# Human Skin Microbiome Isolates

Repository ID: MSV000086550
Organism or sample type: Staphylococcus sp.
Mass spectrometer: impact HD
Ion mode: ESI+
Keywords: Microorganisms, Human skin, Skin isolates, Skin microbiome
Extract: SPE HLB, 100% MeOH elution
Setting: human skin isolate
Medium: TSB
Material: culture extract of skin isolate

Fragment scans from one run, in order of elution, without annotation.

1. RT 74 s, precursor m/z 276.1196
mz,intensity
120.0503,999
186.0685,134
84.0083,133
231.0937,115
121.0538,80
103.0212,57
91.0191,48
259.0917,35
203.0961,27
130.0370,27
175.0632,24
259.1277,21

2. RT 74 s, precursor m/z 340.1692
mz,intensity
110.0396,999
155.0666,687
266.1089,621
323.1348,604
305.1222,518
288.0941,423
147.0498,393
249.0819,323
70.0264,291
244.1109,275
130.0208,245
248.0972,222
227.0853,197
86.0616,190
287.1152,149
186.0640,136
221.0849,122
267.1111,118
235.0641,111
324.1319,94
253.1476,90
84.0081,89
244.1477,89
306.1074,89
120.0532,83
289.0955,79
260.0971,76
111.0416,71

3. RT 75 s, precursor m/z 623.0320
mz,intensity
540.0038,999
623.0312,890
477.9849,360
558.0146,334
393.9630,241
475.9893,232
455.9819,179
415.9665,142
413.9710,129
331.9422,117
541.0068,97
351.9493,90
289.9295,65
457.9781,61
287.9349,47
333.9368,44
373.9551,42
353.9457,42
329.9481,41
559.0157,39
125.9619,39

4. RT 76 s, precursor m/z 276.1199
mz,intensity
120.0505,999
231.0947,140
186.0687,124
84.0085,96
121.0546,49
103.0214,43
91.0197,34
259.0909,31
175.0636,27
203.0962,20

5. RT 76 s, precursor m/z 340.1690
mz,intensity
110.0395,999
266.1092,779
323.1351,565
155.0670,514
305.1236,492
244.1124,414
147.0494,382
288.0951,374
249.0815,357
130.0208,339
70.0263,321
227.0842,190
86.0610,184
287.1105,157
186.0631,132
306.1171,129
84.0080,114
221.0866,110
244.1516,110
248.0978,108
129.0730,107
180.0532,105
250.0818,102
235.0650,90
260.1029,88
304.0913,85
253.1486,82
168.0518,81

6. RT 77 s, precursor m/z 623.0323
mz,intensity
540.0040,999
623.0318,904
477.9853,389
558.0154,332
475.9893,216
393.9631,198
455.9822,195
413.9700,145
415.9657,135
331.9426,125
541.0069,86
351.9507,80
289.9310,64
457.9795,61
287.9349,47
290.9138,45
373.9564,43
353.9470,42

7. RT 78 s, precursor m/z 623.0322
mz,intensity
540.0034,999
623.0319,951
477.9851,372
558.0161,322
393.9633,240
475.9890,229
455.9821,200
413.9713,142
415.9652,130
331.9429,124
351.9493,92
541.0073,78
289.9292,68
457.9807,51
395.9585,49
269.9231,46
353.9453,44
291.9254,43
125.9628,43
478.9792,41

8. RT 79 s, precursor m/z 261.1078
mz,intensity
107.0169,999
136.0475,603
154.0476,355
155.0550,286
120.0506,216
91.0189,166
113.0397,163
70.0263,162
119.0187,127
261.1064,92
188.0844,87
147.0175,86
197.1060,84
175.0641,80
153.0394,68
130.0356,61
233.1103,58
98.9419,54
108.0198,51
98.0268,50
129.0736,48
157.0498,45
125.0421,44
84.0088,44
130.9733,39
137.0458,38
84.0451,38
148.9838,35

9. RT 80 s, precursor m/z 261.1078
mz,intensity
107.0170,999
136.0477,634
154.0477,355
155.0556,231
113.0395,179
120.0508,155
91.0195,135
70.0266,125
119.0191,93
108.0203,84
147.0176,72
261.1077,67
188.0850,66
98.0257,54
175.0634,50
153.0402,46
197.1067,45
137.0495,41
130.9732,39
130.0361,38
233.1115,37
84.0447,37
84.0082,32
148.9861,32
86.0609,31
98.9426,30
122.0303,29
129.0730,28

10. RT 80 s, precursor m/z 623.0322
mz,intensity
540.0042,999
623.0316,934
477.9854,383
558.0154,338
475.9896,219
393.9630,207
455.9835,195
415.9669,139
413.9702,132
331.9428,125
351.9494,101
541.0070,100
289.9295,76
353.9453,60
457.9790,54
269.9226,46
287.9338,43
333.9411,41
291.9258,39

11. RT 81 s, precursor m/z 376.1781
mz,intensity
233.1102,999
136.0477,371
279.1201,237
116.0401,205
70.0263,198
261.1084,172
283.0927,91
129.0727,79
234.1128,68
143.0909,64
332.0807,62
137.0510,54
120.0507,51
86.0613,49
148.9834,36
171.0879,33
130.9731,32
304.1152,30
314.0655,28
117.0422,27
262.0923,26
91.0200,25
284.0970,24
205.0957,24
333.0422,23
235.1255,20

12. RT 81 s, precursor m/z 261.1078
mz,intensity
107.0170,999
136.0477,582
154.0476,344
155.0552,227
113.0394,163
91.0194,157
120.0506,144
70.0264,118
119.0188,114
147.0176,82
261.1067,82
188.0844,71
197.1071,55
98.0270,48
137.0506,43
108.0198,41
233.1109,39
153.0393,38
130.0346,36
175.0636,35
84.0075,33
114.0229,30
84.0448,29
125.0410,27
86.0599,27
130.9727,26
186.0677,25
96.0109,24

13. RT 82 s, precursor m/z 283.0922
mz,intensity
130.9727,999
148.9856,535
190.9999,317
209.0140,288
98.9419,211
166.9993,199
120.0504,138
112.9585,117
110.0399,105
164.9583,102
150.0645,98
127.0204,80
84.0455,64
86.0602,57
166.0442,53
158.0373,50
195.0914,48
130.0579,46
111.9969,45
167.0949,44
84.0094,44
136.0500,43
178.0606,42
185.0106,42

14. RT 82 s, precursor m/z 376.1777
mz,intensity
233.1101,999
136.0481,411
261.1071,244
116.0391,227
279.1194,216
70.0260,212
234.1123,114
283.0941,110
129.0730,93
137.0496,52
171.0876,51
332.0810,46
169.0525,39
314.0679,37
157.0739,34
120.0533,32
280.1198,31
235.1190,30
284.0886,29
217.1176,27
376.1789,25
148.9861,24
84.0436,23
195.0884,22
333.0437,22
130.9730,22
117.0414,22
143.0895,22

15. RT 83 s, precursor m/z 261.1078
mz,intensity
107.0167,999
136.0476,616
154.0479,354
155.0557,262
113.0397,142
70.0263,126
119.0188,107
91.0194,101
120.0504,81
261.1084,73
188.0848,70
108.0202,64
98.0267,56
147.0172,48
197.1067,45
233.1091,41
153.0411,38
137.0483,37
130.9719,36
114.0238,34
169.1093,33
84.0088,31
86.0602,27
164.0449,26
84.0449,26
148.9858,25
103.0208,24
141.0742,23

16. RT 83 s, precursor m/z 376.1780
mz,intensity
233.1101,999
136.0476,546
116.0396,222
279.1191,185
234.1137,178
70.0270,168
261.1070,148
137.0496,56
171.0869,38
262.1111,38
72.0424,37
148.9844,36
86.0602,35
129.0717,35
280.1178,32
332.0787,29
130.9721,29
333.0426,29
235.1189,28
283.0910,25
119.0197,24
120.0496,23

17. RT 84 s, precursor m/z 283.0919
mz,intensity
130.9727,999
148.9861,709
191.0006,396
112.9607,227
166.9983,183
209.0128,161
98.9424,156
120.0504,153
110.0379,149
164.9581,81
167.0942,79
116.9554,77
100.9585,67
185.0093,60
192.9579,55
84.0436,52
99.0220,45
210.0176,45
127.0199,43
129.0692,43
70.0258,41

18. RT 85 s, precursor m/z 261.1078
mz,intensity
107.0170,999
136.0477,597
154.0476,361
155.0555,244
113.0398,143
119.0186,127
70.0267,117
91.0195,99
98.0266,83
261.1066,82
188.0852,82
120.0506,79
197.1073,59
147.0175,58
233.1094,50
137.0496,48
108.0199,44
153.0401,43
98.9418,42
114.0244,29
84.0087,27
84.0449,26
169.1107,25
122.0308,25
125.0406,24
164.0458,22

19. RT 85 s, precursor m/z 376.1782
mz,intensity
233.1103,999
136.0477,462
116.0395,227
234.1142,211
261.1064,197
279.1205,156
283.0883,118
70.0269,106
129.0727,85
157.0719,50
148.9869,41
283.1257,39
164.0470,38
280.1220,37
120.0499,36
333.0450,35
205.0969,32
143.0895,32
137.0501,30
284.0887,30
130.9725,29
332.0815,28
86.0616,27
166.9967,26
119.0161,25
335.0759,25
183.1308,21

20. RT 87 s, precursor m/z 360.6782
mz,intensity
110.0399,999
129.0730,864
116.0392,654
335.0818,228
176.0947,223
156.0533,211
226.1017,167
70.0260,165
261.1069,149
181.0386,132
289.1457,132
84.0102,131
235.1015,127
86.0602,124
84.0459,123
223.1364,109
317.0674,109
303.0746,106
355.1570,101
233.1215,95
333.0408,92
252.0673,90
351.2403,86
337.1390,84
166.0345,83
253.1116,83
207.1296,80
130.0759,70

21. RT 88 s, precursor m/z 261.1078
mz,intensity
107.0170,999
136.0475,860
154.0477,426
155.0555,262
113.0395,169
98.0264,152
119.0189,148
70.0263,117
91.0196,94
261.1075,79
188.0845,78
147.0171,61
137.0490,57
153.0397,55
233.1100,55
108.0206,52
120.0508,28
164.0458,27
96.0102,25
114.0237,24
197.1068,24

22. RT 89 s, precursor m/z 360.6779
mz,intensity
129.0734,999
116.0399,873
110.0389,747
335.0814,419
176.0946,271
156.0506,246
84.0441,235
223.1361,175
289.1443,167
317.0681,164
261.1072,157
226.0994,156
235.0998,153
70.0273,150
355.1500,148
333.0436,144
86.0593,137
299.0580,128
244.1138,120
166.0353,108
279.0516,107
252.0716,100
120.0496,98
251.1338,87
227.0858,84
199.0494,80
136.0491,79
95.0249,76

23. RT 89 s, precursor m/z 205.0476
mz,intensity
120.0505,999
132.0515,282
103.0214,257
164.9592,211
114.0112,195
131.0208,156
91.0185,112
150.9438,95
162.9944,89
130.0363,82
105.0362,80
148.0503,76
92.9864,72
117.0275,69
121.0515,67
132.9313,63
111.9962,57
118.0338,52
181.0043,51
130.9713,47
98.9446,44
116.9533,44
177.0757,39
121.0050,36
115.0245,35
84.0431,35
160.0488,34
178.0368,34

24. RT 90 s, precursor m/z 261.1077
mz,intensity
107.0169,999
136.0476,800
154.0477,456
155.0553,235
113.0394,158
119.0186,141
98.0266,136
70.0262,117
91.0195,114
261.1077,79
188.0845,68
147.0175,64
137.0491,54
108.0201,53
153.0398,46
233.1099,42

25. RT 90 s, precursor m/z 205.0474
mz,intensity
120.0502,999
132.0526,371
91.0196,298
103.0214,217
131.0205,169
114.0102,132
132.9288,89
107.0149,85
115.0220,81
162.9932,74
130.9730,72
130.0364,67
148.0509,62
177.0759,55
98.9433,54
105.0379,51
148.9855,51
160.0493,49
104.0237,41
164.9605,39
188.0466,38
121.0526,37
70.9192,34
136.0470,33
117.0260,32
144.9295,32
84.0093,29
116.9322,29

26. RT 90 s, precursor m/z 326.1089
mz,intensity
280.0811,999
261.1067,874
317.0685,844
136.0475,608
299.0560,540
272.1190,492
196.0416,471
155.0547,359
130.9736,355
205.0485,289
233.1109,282
107.0169,261
177.0302,244
148.9854,243
146.0318,225
234.1127,215
211.1238,213
70.0267,190
86.0586,184
243.0963,184
120.0511,181
197.1081,171
262.1084,157
181.0776,153
156.0498,152
98.0273,150
137.0511,147
229.0348,142

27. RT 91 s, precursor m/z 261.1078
mz,intensity
107.0169,999
136.0476,863
154.0478,425
155.0551,249
113.0394,157
119.0187,150
98.0264,138
70.0264,127
91.0193,107
188.0846,95
261.1076,88
147.0166,79
108.0201,63
153.0403,59
137.0496,57
233.1097,43
121.0339,27
96.0105,26
114.0240,26
164.0458,21

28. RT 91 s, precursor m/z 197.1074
mz,intensity
154.0478,999
70.0266,392
124.0816,351
197.1081,349
169.1092,268
141.1107,179
153.0408,163
107.0182,144
72.0424,142
98.0265,129
100.0429,95
155.0501,67
98.9399,63
124.9882,61
137.0432,61
126.0482,60
152.0813,50
108.0198,39
146.9960,39
132.9304,37
105.0376,34
111.9946,33
136.0502,33
180.0786,33
195.0883,32
84.0428,32
126.0144,28
125.0417,27

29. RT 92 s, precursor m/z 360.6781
mz,intensity
110.0394,999
129.0732,714
116.0396,665
335.0817,429
251.1318,183
84.0442,180
176.0958,177
289.1438,162
337.1403,159
156.0516,159
226.0983,158
355.1503,148
223.1362,131
261.1066,123
253.1168,118
70.0264,110
181.0381,109
166.0366,107
333.0422,106
86.0617,104
299.0583,98
334.2172,86
209.0380,84
317.0696,84
136.0479,74
207.1344,74
244.1100,66
252.0647,66

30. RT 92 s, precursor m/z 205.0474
mz,intensity
120.0504,999
132.0521,202
103.0215,186
164.9595,143
162.9921,128
114.0127,119
91.0189,115
132.9299,92
98.9411,91
130.0345,91
107.0171,80
150.9445,78
131.0201,78
146.0333,69
146.9484,68
148.0486,66
148.9868,63
122.9902,62
121.0546,59
144.9798,58
111.9964,53
105.0387,49
144.9334,48
70.9202,46
114.9177,46
164.0479,45
115.0082,44
160.0510,39

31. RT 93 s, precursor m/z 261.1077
mz,intensity
107.0170,999
136.0476,812
154.0479,430
155.0553,281
113.0397,176
119.0185,146
70.0265,140
98.0263,136
261.1077,94
91.0195,94
188.0844,92
108.0206,71
147.0175,61
153.0393,46
137.0503,45
233.1095,44
197.1074,28
114.0234,23
164.0454,21
125.0416,20

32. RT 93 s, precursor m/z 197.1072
mz,intensity
154.0475,999
70.0263,384
197.1068,372
124.0819,359
169.1095,275
153.0403,143
141.1102,129
100.0423,121
98.0265,119
107.0171,100
72.0429,81
152.0810,73
137.0422,66
155.0533,52
111.9960,45
180.0788,44
126.0497,40
127.0583,36
125.0862,34
110.0284,27
125.0406,25
130.9727,21
96.0100,21
132.9278,21
136.0448,20

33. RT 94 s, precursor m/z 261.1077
mz,intensity
107.0169,999
136.0477,794
154.0477,392
155.0553,244
113.0393,172
119.0190,144
98.0264,140
70.0267,127
91.0193,112
261.1076,89
188.0848,86
108.0205,74
153.0400,60
147.0173,56
137.0492,53
233.1105,46
114.0244,33
96.0097,24

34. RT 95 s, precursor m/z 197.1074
mz,intensity
154.0473,999
124.0823,513
197.1069,427
70.0267,390
169.1092,299
153.0396,214
72.0426,153
141.1110,151
98.0258,150
100.0427,113
137.0422,71
152.0814,71
111.9959,67
126.0502,67
155.0538,67
180.0780,65
107.0171,52
127.0567,39
150.9423,32
125.0868,30
132.9298,30
158.0080,21

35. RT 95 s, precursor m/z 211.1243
mz,intensity
154.0473,999
138.0998,845
211.1244,655
98.0259,427
70.0262,376
183.1263,352
122.9947,342
92.9855,304
86.0607,264
153.0397,198
114.0595,183
134.9956,173
130.9724,168
155.1278,166
197.1087,157
155.0517,141
194.0940,116
111.9950,114
126.0497,101
72.0067,90
146.9965,83
84.0456,78
86.9391,73
127.0572,69
112.9587,68
153.1124,66
132.9813,63
98.9442,58

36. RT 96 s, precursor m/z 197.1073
mz,intensity
154.0479,999
124.0825,492
70.0264,437
197.1072,420
169.1090,276
98.0262,219
153.0397,208
141.1115,144
100.0420,120
72.0422,102
111.9955,62
180.0780,50
126.0494,46
137.0425,44
107.0166,39
152.0801,39
155.0523,35
110.0281,29
170.1129,27
127.0568,27

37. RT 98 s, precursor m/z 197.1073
mz,intensity
154.0477,999
124.0823,485
70.0265,440
197.1071,357
169.1097,284
98.0260,230
153.0396,159
72.0422,151
141.1113,144
100.0424,104
155.0524,56
137.0428,52
180.0788,46
152.0806,42
111.9955,36
107.0166,36
126.0500,31
127.0577,27
170.1119,25
126.0141,23

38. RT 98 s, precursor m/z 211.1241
mz,intensity
211.1228,999
154.0480,799
138.1002,501
70.0264,417
122.9926,351
92.9853,325
134.9953,307
114.0599,295
183.1258,256
98.0259,244
130.9719,212
197.1059,197
111.9966,167
155.1275,161
153.0394,160
148.9858,126
169.1099,115
83.9801,98
114.9652,98
86.0608,95
116.9821,88
116.9544,78
155.0510,78
110.0380,76
137.0103,76
112.9582,74
166.0962,68
125.0391,58

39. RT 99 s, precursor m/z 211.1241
mz,intensity
154.0475,999
211.1237,642
138.1003,514
70.0260,435
183.1266,382
130.9728,287
122.9941,285
92.9858,283
98.0263,217
111.9966,212
86.0602,196
197.1061,183
114.0598,166
134.9945,151
148.9858,142
155.1285,125
116.9815,124
153.0416,102
124.0817,96
166.9969,92
110.0393,91
112.9592,91
194.0958,84
137.0433,84
121.0040,82
83.9793,81
132.9786,79
126.0493,78

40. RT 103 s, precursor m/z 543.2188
mz,intensity
283.0913,999
284.0954,191
335.0803,103
280.0817,59
317.0695,51
268.1262,39
261.1092,33
363.0738,32
301.1005,31
120.0480,26
244.1115,24
530.2316,24
377.0926,22
285.1003,22
256.1261,20

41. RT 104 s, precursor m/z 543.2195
mz,intensity
283.0912,999
284.0939,173
335.0810,131
268.1258,67
120.0506,58
530.2316,57
317.0695,55
363.0775,40
458.2456,38
280.0820,34
240.1251,33
299.0555,30
345.0646,30
244.1115,30
285.0970,30
286.1387,22
261.1076,21
302.1066,20

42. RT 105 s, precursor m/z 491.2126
mz,intensity
229.1360,999
182.0221,646
171.0521,244
230.1386,182
183.1277,153
70.0261,130
246.0247,130
129.0745,114
283.0945,114
244.1120,92
120.0490,90
116.0395,89
341.1779,89
263.0554,83
136.0092,79
154.0247,74
335.0837,66
360.6782,65
181.0370,64
199.0506,63
100.9890,60
331.1083,60
110.0401,59
164.0096,59
176.0120,57
183.0262,55
361.1739,55
313.0944,53

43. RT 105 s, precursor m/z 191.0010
mz,intensity
105.0371,999
98.9419,373
79.0166,149
107.0166,138
130.9726,133
116.9564,126
177.1156,116
148.9846,109
122.0518,108
103.0234,103
72.8992,81
135.0644,81
82.9439,80
166.9970,73
146.9499,70
164.9626,58
91.0222,54

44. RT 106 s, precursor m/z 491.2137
mz,intensity
229.1366,999
182.0219,714
171.0530,229
230.1400,174
70.0265,141
244.1119,137
263.0547,119
183.1251,109
120.0499,91
199.0510,90
183.0225,85
341.1748,74
261.1077,72
129.0731,67
246.0261,67
153.0405,64
136.0109,63
136.0475,59
298.1021,56
221.0421,55
126.0261,54
217.1118,50
283.0882,48
427.2070,47
154.0257,46
110.0402,46
164.0085,44
181.0395,40

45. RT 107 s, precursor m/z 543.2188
mz,intensity
283.0904,999
284.0941,253
335.0795,212
530.2347,190
268.1241,177
120.0509,160
244.1113,86
317.0721,76
280.0836,75
251.0973,75
345.0664,72
299.0564,67
133.0345,66
257.0870,63
286.1382,60
433.2104,52
227.0823,49
458.2509,47
363.0789,46
110.0396,43
398.1778,41
240.1268,41
226.0982,39
159.0668,38
125.0423,36
531.2350,35
130.9736,34
280.1165,34

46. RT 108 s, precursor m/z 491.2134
mz,intensity
229.1360,999
182.0214,557
171.0530,344
244.1118,197
230.1391,149
341.1738,142
263.0533,130
246.0258,114
120.0511,99
70.0266,82
110.0387,82
129.0724,72
154.0234,71
136.0129,66
116.0389,64
183.1262,63
221.0363,62
181.0384,61
172.0553,60
245.1116,59
360.6797,55
427.2144,55
197.1064,49
164.0093,47
283.0883,47
217.1144,44
100.9896,43
199.0513,43

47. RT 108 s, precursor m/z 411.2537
mz,intensity
213.1035,999
116.0394,176
214.1054,164
70.0257,151
171.1241,142
219.0902,139
197.1093,126
261.1060,70
110.0395,56
156.0520,55
129.0745,49
237.1009,45
316.1693,39
211.1242,35
212.1242,31
183.1281,30
147.0476,26
84.0445,25
215.1121,25
299.0534,25
169.1090,24
120.0519,24
72.0404,23
155.0530,23
201.0987,23
130.9725,23
136.0478,23
173.1077,23

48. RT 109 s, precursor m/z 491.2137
mz,intensity
229.1360,999
182.0221,563
171.0524,209
230.1386,165
70.0259,158
244.1101,148
263.0560,143
246.0247,109
183.1247,105
341.1740,102
116.0400,99
154.0231,98
283.0897,76
147.0488,68
129.0733,60
100.9908,56
209.0414,56
217.1147,55
176.0141,55
261.1092,55
181.0401,53
153.0414,52
199.0494,52
183.0294,51
139.0222,49
229.0023,48
341.1012,47
221.0452,46

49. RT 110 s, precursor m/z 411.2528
mz,intensity
213.1033,999
70.0271,150
116.0390,149
171.1245,136
214.1050,135
72.0415,53
156.0494,52
219.0921,47
197.1075,42
335.0800,41
212.1265,34
110.0396,33
237.0993,32
183.1240,31
261.1082,30
211.1227,29
120.0506,21
209.0479,20

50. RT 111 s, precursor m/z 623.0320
mz,intensity
540.0037,999
623.0313,959
477.9845,396
558.0140,334
475.9888,226
393.9628,221
455.9824,201
413.9700,140
415.9659,124
331.9433,118
541.0056,95
351.9498,76
289.9290,61
457.9778,55
353.9441,44
291.9251,44
333.9390,43
287.9327,42

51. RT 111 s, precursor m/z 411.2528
mz,intensity
213.1036,999
116.0399,255
214.1067,141
70.0258,100
171.1246,77
219.0904,68
183.1277,55
156.0514,49
197.1067,48
110.0393,37
72.0422,33
136.0469,31
316.1786,31
211.1231,30
169.1111,29
225.0481,28
409.2021,24
261.1095,23
335.0829,22
129.0732,21
